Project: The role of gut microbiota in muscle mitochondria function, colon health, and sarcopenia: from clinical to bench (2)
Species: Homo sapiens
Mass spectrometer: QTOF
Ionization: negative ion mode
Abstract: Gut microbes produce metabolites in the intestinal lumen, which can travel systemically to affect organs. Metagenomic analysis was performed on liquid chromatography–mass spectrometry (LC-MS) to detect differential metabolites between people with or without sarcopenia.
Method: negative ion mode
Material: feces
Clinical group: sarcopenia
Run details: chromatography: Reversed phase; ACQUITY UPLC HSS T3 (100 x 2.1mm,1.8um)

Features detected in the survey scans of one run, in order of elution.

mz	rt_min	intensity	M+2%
251.988	0.73	1.1e3	-
273.038	0.73	7.6e2	-
284.030	0.74	1.3e3	-
169.986	0.74	9.8e2	-
285.026	0.74	8.8e2	-
154.013	0.74	6.5e2	-
385.086	0.74	4.9e2	-
227.944	0.74	4.5e2	-
193.035	0.74	1.2e3	-
287.110	0.74	1.0e3	-
312.055	0.74	1.0e3	-
308.098	0.74	9.5e2	-
214.020	0.74	7.6e2	-
135.921	0.74	6.8e2	-
78.960	0.74	5.6e2	-
115.004	0.74	5.5e2	-
257.935	0.75	1.3e3	-
185.021	0.75	1.3e3	-
192.958	0.75	1.3e3	-
345.035	0.75	1.2e3	-
219.977	0.75	1.1e3	-
145.063	0.75	1.0e3	-
359.015	0.75	9.9e2	-
241.961	0.75	9.0e2	-
259.932	0.75	6.9e2	-
245.043	0.75	6.0e2	-
262.075	0.75	6.0e2	-
331.053	0.75	5.2e2	-
274.959	0.75	4.5e2	-
301.973	0.75	4.2e2	-
124.007	0.75	4.1e2	-
193.996	0.75	4.1e2	-
181.072	0.75	3.8e2	-
258.983	0.75	3.3e2	-
328.029	0.76	9.4e2	-
326.013	0.76	8.7e2	-
118.969	0.76	7.6e2	-
244.015	0.76	6.7e2	-
538.991	0.76	5.8e2	-
410.031	0.76	5.5e2	-
360.052	0.76	5.2e2	-
454.936	0.76	3.9e2	-
134.944	0.77	6.7e2	-
412.957	0.77	6.5e2	-
173.014	0.77	4.8e2	-
521.966	0.77	4.2e2	-
426.005	0.77	4.2e2	-
186.001	0.77	4.0e2	-
328.899	0.77	3.4e2	-
186.018	0.78	1.1e3	-
218.040	0.78	1.1e3	-
363.981	0.78	8.0e2	-
314.980	0.78	7.6e2	-
379.955	0.78	7.5e2	-
272.065	0.78	6.8e2	-
576.957	0.78	6.4e2	-
510.933	0.78	5.4e2	-
223.020	0.79	1.2e3	-
516.950	0.79	1.2e3	-
592.932	0.79	1.0e3	-
452.918	0.79	9.9e2	-
354.943	0.79	8.9e2	-
614.926	0.79	8.9e2	-
436.946	0.79	8.1e2	-
674.936	0.79	4.6e2	-
402.998	0.79	4.4e2	-
534.923	0.79	9.5e2	-
200.035	0.79	5.3e2	-
212.032	0.80	1.3e3	-
196.059	0.80	1.0e3	-
149.101	0.80	6.6e2	-
214.049	0.80	6.2e2	-
237.029	0.80	5.9e2	-
168.078	0.80	3.6e2	-
223.138	0.81	1.1e3	-
147.068	0.81	7.3e2	-
83.014	0.81	5.5e2	-
139.051	0.82	1.4e3	-
71.015	0.82	1.4e3	-
149.046	0.82	1.1e3	-
335.145	0.82	7.8e2	-
280.103	0.82	7.4e2	-
119.057	0.82	6.8e2	-
120.043	0.82	6.3e2	-
154.061	0.82	6.0e2	-
341.107	0.82	5.0e2	-
244.092	0.83	1.3e3	-
215.104	0.83	1.3e3	-
113.025	0.83	1.1e3	-
217.119	0.83	8.9e2	-
318.130	0.83	8.6e2	-
122.025	0.83	7.8e2	-
360.140	0.83	7.6e2	-
193.072	0.83	7.4e2	-
143.036	0.83	5.5e2	-
136.040	0.83	4.4e2	-
383.119	0.83	4.3e2	-
209.066	0.83	3.7e2	-
301.072	0.83	2.9e2	-
130.051	0.84	1.3e3	-
95.935	0.84	1.2e3	-
323.098	0.84	1.1e3	-
85.030	0.84	1.1e3	-
231.099	0.84	1.1e3	-
258.057	0.84	1.1e3	-
221.067	0.84	1.0e3	-
103.040	0.84	9.2e2	-
200.057	0.84	9.1e2	-
158.046	0.84	8.5e2	-
112.955	0.84	8.5e2	-
73.030	0.84	7.1e2	-
275.125	0.84	7.1e2	-
288.119	0.84	6.6e2	-
217.031	0.84	6.0e2	-
245.043	0.84	5.8e2	-
193.035	0.84	5.7e2	-
230.067	0.84	5.7e2	-
136.992	0.84	5.1e2	-
108.045	0.84	4.3e2	-
303.120	0.84	4.0e2	-
232.083	0.84	3.6e2	-
133.014	0.84	1.4e3	-
459.171	0.84	1.3e3	-
161.045	0.84	1.2e3	-
308.098	0.84	1.2e3	-
153.031	0.84	1.1e3	-
289.140	0.84	1.1e3	-
233.066	0.84	1.1e3	-
256.092	0.84	9.6e2	-
185.022	0.84	8.8e2	-
176.056	0.84	8.7e2	-
359.074	0.84	8.3e2	-
177.040	0.84	8.1e2	-
191.056	0.84	8.0e2	-
287.054	0.84	7.9e2	-
495.182	0.84	7.7e2	-
117.020	0.84	7.5e2	-
105.019	0.84	7.4e2	-
228.098	0.84	6.9e2	-
350.109	0.84	6.4e2	-
305.086	0.84	6.0e2	-
175.062	0.84	5.6e2	-
258.109	0.84	5.2e2	-
235.082	0.84	5.2e2	-
249.061	0.84	4.9e2	-
190.071	0.84	4.9e2	-
262.092	0.84	4.7e2	-
259.083	0.84	4.4e2	-
218.067	0.84	4.3e2	-
283.075	0.84	4.3e2	-
185.046	0.84	4.1e2	-
300.119	0.84	3.9e2	-
322.114	0.84	3.9e2	-
175.025	0.84	3.9e2	-
260.076	0.84	3.6e2	-
115.040	0.84	3.6e2	-
215.056	0.85	1.2e3	-
202.071	0.85	8.9e2	-
183.051	0.85	8.4e2	-
129.020	0.85	8.0e2	-
160.062	0.85	8.0e2	-
314.135	0.85	7.6e2	-
163.061	0.85	7.6e2	-
257.066	0.85	7.2e2	-
272.078	0.85	7.1e2	-
231.051	0.85	6.4e2	-
281.037	0.85	6.4e2	-
159.030	0.85	6.1e2	-
275.085	0.85	6.0e2	-
127.051	0.85	5.9e2	-
139.007	0.85	5.4e2	-
134.047	0.85	5.3e2	-
94.981	0.85	5.3e2	-
204.087	0.85	5.2e2	-
97.004	0.85	5.2e2	-
347.110	0.85	5.0e2	-
287.077	0.85	4.9e2	-
131.035	0.85	4.8e2	-
205.071	0.85	4.3e2	-
229.075	0.85	3.9e2	-
462.145	0.86	1.1e3	-
142.051	0.86	9.6e2	-
306.058	0.86	9.3e2	-
199.061	0.86	9.2e2	-
148.043	0.86	8.6e2	-
100.077	0.86	7.9e2	-
135.031	0.86	7.6e2	-
154.000	0.86	4.8e2	-
277.093	0.86	4.3e2	-
234.097	0.86	4.1e2	-
99.009	0.86	3.9e2	-
282.062	0.87	3.7e2	-
180.067	0.88	1.2e3	-
157.035	0.89	8.5e2	-
286.023	0.89	6.6e2	-
258.082	0.89	6.5e2	-
283.028	0.89	6.3e2	-
178.978	0.89	5.7e2	-
162.940	0.89	4.1e2	-
176.981	0.89	1.2e3	-
374.991	0.89	9.7e2	-
397.008	0.89	9.6e2	-
361.988	0.89	9.3e2	-
173.013	0.89	7.8e2	-
301.026	0.89	7.1e2	-
206.975	0.89	4.6e2	-
274.061	0.89	3.6e2	-
192.958	0.90	1.0e3	-
178.951	0.90	5.2e2	-
267.943	0.90	4.9e2	-
299.005	0.90	3.9e2	-
143.991	0.90	3.5e2	-
147.946	0.90	2.6e2	-
291.989	0.91	1.1e3	-
130.943	0.91	6.3e2	-
119.948	0.91	5.2e2	-
186.077	0.91	4.8e2	-
173.963	0.91	3.4e2	-
267.073	0.92	1.0e3	-
169.017	0.92	9.9e2	-
222.952	0.92	5.2e2	-
108.020	0.92	3.9e2	-
289.000	0.92	3.6e2	-
195.933	0.92	2.9e2	-
184.063	0.93	5.9e2	-
121.923	0.93	4.7e2	-
103.977	0.94	5.0e2	-
165.913	0.94	9.1e2	-
225.932	0.94	6.6e2	-
78.035	0.95	1.2e3	-
112.052	0.95	1.1e3	-
243.898	0.95	5.7e2	-
115.004	0.95	4.1e2	-
184.885	0.95	3.7e2	-
209.949	0.95	3.6e2	-
152.030	0.95	3.4e2	-
167.909	0.95	3.2e2	-
273.033	0.95	2.9e2	-
292.103	0.95	2.8e2	-
245.895	0.96	3.4e2	-
170.884	0.96	2.9e2	-
311.134	0.97	1.2e3	-
164.837	0.98	5.0e2	-
195.811	0.98	4.5e2	-
85.030	0.98	3.3e2	-
131.085	0.98	3.2e2	-
281.248	0.99	3.8e2	-
82.955	0.99	3.0e2	-
97.961	0.99	2.8e2	-
243.895	1.01	3.6e2	-
267.943	1.01	3.0e2	-
199.061	1.01	2.9e2	-
147.946	1.01	2.8e2	-
78.959	1.02	1.2e3	-
201.077	1.02	5.0e2	-
269.913	1.02	3.8e2	-
87.045	1.02	3.1e2	-
267.938	1.02	3.0e2	-
232.975	1.03	4.4e2	-
103.977	1.03	3.9e2	-
245.113	1.03	2.8e2	-
119.948	1.03	4.0e2	-
203.886	1.03	3.8e2	-
207.968	1.03	3.7e2	-
201.889	1.05	5.8e2	-
140.083	1.06	3.2e2	-
184.069	1.07	4.8e2	-
393.893	1.08	3.1e2	-
257.819	1.08	1.1e3	-
255.821	1.08	1.1e3	-
170.884	1.08	4.0e2	-
125.874	1.09	1.4e3	-
177.845	1.09	8.2e2	-
179.841	1.09	7.4e2	-
223.847	1.09	7.2e2	-
158.847	1.09	4.8e2	-
259.816	1.09	4.6e2	-
378.917	1.09	4.1e2	-
201.802	1.10	9.5e2	-
176.837	1.10	8.0e2	-
209.948	1.10	5.0e2	-
187.108	1.10	4.8e2	-
955.967	1.10	2.9e2	-
459.171	1.11	6.5e2	-
497.116	1.12	7.3e2	-
124.015	1.12	6.8e2	-
437.125	1.12	6.6e2	-
228.098	1.12	6.5e2	-
314.136	1.12	6.2e2	-
217.119	1.12	5.0e2	-
97.960	1.12	4.7e2	-
495.181	1.12	4.5e2	-
173.093	1.12	4.2e2	-
242.115	1.12	4.1e2	-
312.921	1.12	2.9e2	-
170.046	1.13	1.2e3	-
134.047	1.13	1.2e3	-
82.954	1.13	1.1e3	-
386.093	1.13	6.9e2	-
313.140	1.13	4.8e2	-
245.067	1.13	4.3e2	-
87.009	1.13	4.2e2	-
215.057	1.13	3.6e2	-
355.098	1.13	4.3e2	-
116.928	1.13	4.2e2	-
308.005	1.13	3.7e2	-
341.029	1.14	1.1e3	-
374.155	1.14	1.0e3	-
142.051	1.14	5.4e2	-
270.974	1.14	4.4e2	-
405.900	1.15	1.2e3	-
200.056	1.15	9.9e2	-
110.025	1.15	8.7e2	-
169.018	1.15	7.5e2	-
357.054	1.15	6.0e2	-
369.923	1.16	1.3e3	-
403.903	1.16	1.1e3	-
412.115	1.16	5.7e2	-
385.967	1.16	5.0e2	-
267.074	1.16	2.8e2	-
225.931	1.17	4.2e2	-
187.860	1.18	4.0e2	-
287.995	1.18	3.5e2	-
130.943	1.18	3.2e2	-
259.130	1.18	9.1e2	-
173.082	1.18	5.7e2	-
384.934	1.18	3.6e2	-
186.077	1.19	5.6e2	-
87.046	1.19	5.3e2	-
292.925	1.19	3.7e2	-
220.990	1.20	5.7e2	-
161.045	1.20	5.6e2	-
184.062	1.20	5.2e2	-
288.075	1.20	5.0e2	-
131.035	1.20	5.0e2	-
250.037	1.20	4.8e2	-
412.060	1.20	4.4e2	-
151.887	1.20	3.0e2	-
514.892	1.20	2.8e2	-
174.078	1.21	5.6e2	-
212.091	1.21	4.7e2	-
215.064	1.21	4.7e2	-
290.929	1.21	3.8e2	-
159.066	1.21	3.3e2	-
128.017	1.23	4.2e2	-
206.021	1.23	8.7e2	-
221.987	1.23	7.9e2	-
116.018	1.23	6.4e2	-
232.028	1.23	4.9e2	-
199.061	1.23	3.4e2	-
127.871	1.24	1.2e3	-
99.009	1.24	1.1e3	-
285.880	1.24	9.6e2	-
265.078	1.24	8.0e2	-
120.038	1.24	7.4e2	-
296.007	1.24	6.3e2	-
256.959	1.24	5.3e2	-
271.922	1.24	4.9e2	-
97.960	1.24	4.8e2	-
240.993	1.25	1.1e3	-
119.033	1.25	6.2e2	-
291.985	1.25	5.3e2	-
210.940	1.25	4.8e2	-
238.072	1.25	4.3e2	-
147.977	1.25	3.9e2	-
251.987	1.25	3.6e2	-
249.903	1.25	3.6e2	-
216.909	1.25	3.2e2	-
277.860	1.26	1.3e3	-
94.030	1.26	5.7e2	-
261.053	1.26	5.3e2	-
364.124	1.26	3.9e2	-
219.012	1.26	3.3e2	-
243.881	1.27	9.3e2	-
197.068	1.27	8.5e2	-
325.941	1.27	6.9e2	-
327.938	1.27	4.0e2	-
151.887	1.27	3.6e2	-
279.857	1.28	1.2e3	-
158.847	1.28	3.5e2	-
133.015	1.28	2.9e2	-
389.124	1.28	3.8e2	-
409.979	1.29	5.8e2	-
259.816	1.29	3.8e2	-
305.047	1.30	7.3e2	-
263.043	1.30	7.1e2	-
535.152	1.30	7.1e2	-
393.934	1.30	6.3e2	-
429.910	1.30	4.0e2	-
387.908	1.30	3.9e2	-
389.905	1.30	3.7e2	-
391.937	1.31	9.8e2	-
227.904	1.31	8.9e2	-
387.022	1.31	6.4e2	-
351.931	1.31	5.5e2	-
108.020	1.31	5.3e2	-
325.032	1.31	5.1e2	-
352.051	1.31	5.0e2	-
427.914	1.31	4.6e2	-
229.902	1.31	4.0e2	-
